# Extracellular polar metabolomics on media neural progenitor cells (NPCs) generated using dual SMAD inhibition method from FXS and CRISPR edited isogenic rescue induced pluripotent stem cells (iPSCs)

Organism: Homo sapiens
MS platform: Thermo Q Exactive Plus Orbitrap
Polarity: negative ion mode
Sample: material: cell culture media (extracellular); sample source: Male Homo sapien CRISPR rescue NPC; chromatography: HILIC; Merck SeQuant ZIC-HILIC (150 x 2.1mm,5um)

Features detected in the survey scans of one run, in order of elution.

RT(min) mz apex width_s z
7.97 89.036 1.2e5 16 -
7.97 267.100 1.1e5 10 -
7.97 257.115 9.8e4 13 -
7.97 154.086 9.8e4 13 -
7.97 96.044 9.5e4 16 -
7.97 215.093 9.0e4 9 -
7.97 266.116 8.8e4 9 -
7.97 252.100 8.8e4 17 -
7.97 268.095 8.8e4 4 -
7.97 222.078 7.7e4 6 -
7.97 226.109 7.5e4 9 -
7.97 238.074 7.0e4 6 -
7.97 252.089 6.8e4 6 -
7.97 249.089 6.6e4 7 -
7.97 254.104 6.2e4 9 -
7.97 250.084 5.9e4 7 -
7.97 256.084 5.6e4 7 -
7.97 231.099 5.6e4 10 -
7.97 280.131 5.5e4 4 -
7.97 417.188 2.0e5 20 -
7.97 268.104 1.1e5 6 -
7.97 438.985 1.1e5 20 -
7.99 180.059 5.0e5 23 -
7.99 189.077 4.8e5 6 -
7.99 99.007 4.7e5 41 -
7.99 216.088 3.3e5 13 -
7.99 120.995 2.9e5 23 -
7.99 185.082 2.3e5 9 -
7.99 116.927 1.8e5 20 -
7.99 135.029 1.6e5 8 -
7.99 188.093 1.4e5 9 -
7.99 232.084 1.1e5 16 -
7.99 140.034 1.1e5 13 -
7.99 262.083 1.0e5 16 -
7.99 269.116 8.0e4 7 -
7.99 259.094 7.9e4 9 -
7.99 260.078 7.1e4 7 -
7.99 280.095 6.8e4 21 -
7.99 267.072 6.7e4 13 -
7.99 264.100 6.7e4 9 -
7.99 253.120 6.5e4 7 -
7.99 242.068 6.5e4 9 -
8.00 329.097 1.6e5 8 -
8.00 479.053 7.1e4 10 -
8.02 383.065 6.8e5 18 1
8.02 282.065 6.2e5 11 1
8.02 148.990 5.3e5 20 -
8.02 297.153 5.0e5 20 1
8.02 293.176 3.0e5 23 -
8.02 265.148 2.9e5 25 -
8.02 298.990 2.3e5 10 -
8.02 282.034 2.1e5 10 -
8.02 180.033 2.0e5 27 -
8.02 269.088 1.7e5 13 -
8.02 242.052 1.6e5 23 -
8.02 220.101 1.6e5 16 -
8.02 463.094 1.6e5 16 -
8.02 178.071 1.5e5 17 -
8.02 307.085 1.3e5 12 -
8.02 179.001 1.2e5 17 -
8.02 427.072 1.1e5 13 -
8.02 168.066 9.0e4 8 -
8.02 462.130 8.8e4 10 -
8.02 251.071 7.7e4 23 -
8.02 505.248 6.4e4 16 -
8.02 417.210 6.1e4 11 -
8.02 339.200 4.6e5 19 1
8.02 417.155 3.6e5 17 1
8.02 360.011 3.2e5 14 -
8.02 322.114 2.3e5 7 -
8.02 349.162 1.7e5 13 -
8.02 523.060 1.0e5 10 1
8.02 277.184 7.1e4 18 -
8.02 473.240 6.2e4 17 -
8.04 546.173 6.4e5 13 -
8.04 490.978 2.3e5 9 1
8.04 444.086 2.1e5 13 -
8.04 326.188 2.1e5 20 1
8.04 217.037 1.9e5 8 -
8.04 123.901 1.6e5 21 -
8.04 146.024 1.1e5 8 -
8.04 461.043 7.3e4 11 -
8.04 312.095 6.2e4 30 -
8.04 239.035 6.0e4 10 -
8.04 309.173 5.7e4 3 -
8.04 307.129 1.2e5 11 -
8.04 239.065 1.1e5 13 -
8.04 264.128 6.5e4 10 -
8.04 339.087 6.1e4 10 -
8.04 241.072 5.6e4 13 -
8.06 118.979 5.6e5 28 -
8.06 225.061 2.5e5 16 -
8.06 81.033 1.9e5 18 -
8.06 95.975 1.8e5 6 -
8.06 446.085 1.6e5 13 -
8.06 563.129 1.6e5 17 1
8.06 200.038 1.4e5 7 -
8.06 565.156 1.3e5 7 -
8.06 372.151 1.0e5 14 -
8.06 232.028 8.4e4 28 -
